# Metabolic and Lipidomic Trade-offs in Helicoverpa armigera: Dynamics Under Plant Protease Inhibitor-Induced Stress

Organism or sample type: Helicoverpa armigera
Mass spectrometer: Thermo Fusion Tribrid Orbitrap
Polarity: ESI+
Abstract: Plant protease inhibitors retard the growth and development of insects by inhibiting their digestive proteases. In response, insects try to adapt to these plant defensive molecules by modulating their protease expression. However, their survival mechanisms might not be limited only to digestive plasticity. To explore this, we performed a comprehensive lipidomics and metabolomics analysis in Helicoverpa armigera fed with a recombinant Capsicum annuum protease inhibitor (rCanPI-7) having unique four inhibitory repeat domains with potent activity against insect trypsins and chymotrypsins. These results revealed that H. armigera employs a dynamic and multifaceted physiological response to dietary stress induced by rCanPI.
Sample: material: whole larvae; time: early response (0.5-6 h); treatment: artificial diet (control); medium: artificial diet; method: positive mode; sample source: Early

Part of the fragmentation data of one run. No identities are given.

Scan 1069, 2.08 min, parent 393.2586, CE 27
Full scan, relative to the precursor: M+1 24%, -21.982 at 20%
376.257 2
393.259 100

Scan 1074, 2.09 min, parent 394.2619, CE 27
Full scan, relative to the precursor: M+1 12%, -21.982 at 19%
94.105 1
191.790 1
195.121 1
205.200 1
323.958 1
358.985 1
377.260 2
394.262 100

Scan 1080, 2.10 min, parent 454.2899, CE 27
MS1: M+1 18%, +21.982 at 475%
282.277 100

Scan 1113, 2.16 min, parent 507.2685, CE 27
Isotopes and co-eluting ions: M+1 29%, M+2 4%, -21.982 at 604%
104.106 1
148.837 1
148.849 1
148.857 1
184.072 5
185.075 1
371.161 4
507.268 100

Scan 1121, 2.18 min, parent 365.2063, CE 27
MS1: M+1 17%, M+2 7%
210.857 48
235.129 100
266.911 56
277.139 62
347.256 44

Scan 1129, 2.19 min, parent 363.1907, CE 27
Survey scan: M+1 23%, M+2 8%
89.059 67
148.003 39
148.818 42
148.829 53
148.839 100
148.850 97
148.860 57
148.871 45
227.195 43

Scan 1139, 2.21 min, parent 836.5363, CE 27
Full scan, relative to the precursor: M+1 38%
86.096 8
146.981 42
184.072 3
337.271 15
359.253 7
483.245 100
484.248 3
542.318 80
543.322 3

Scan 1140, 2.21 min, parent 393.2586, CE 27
89.009 6
169.057 10
232.215 7
240.142 6
376.257 89
393.258 100

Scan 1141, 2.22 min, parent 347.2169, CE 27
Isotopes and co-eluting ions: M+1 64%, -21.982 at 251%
83.943 9
85.101 13
95.085 12
126.108 10
278.909 12
347.217 100

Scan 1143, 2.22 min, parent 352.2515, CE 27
79.869 10
89.059 29
133.085 24
143.868 11
195.121 15
250.784 11
274.966 10
335.311 100
352.250 63

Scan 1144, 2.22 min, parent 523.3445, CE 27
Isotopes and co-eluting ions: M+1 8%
86.096 3
184.072 100
185.076 55
186.077 65
187.080 14
338.275 6
505.335 3
523.345 3

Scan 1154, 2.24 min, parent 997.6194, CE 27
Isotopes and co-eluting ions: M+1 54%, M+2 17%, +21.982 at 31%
184.072 100
502.326 4
520.337 16
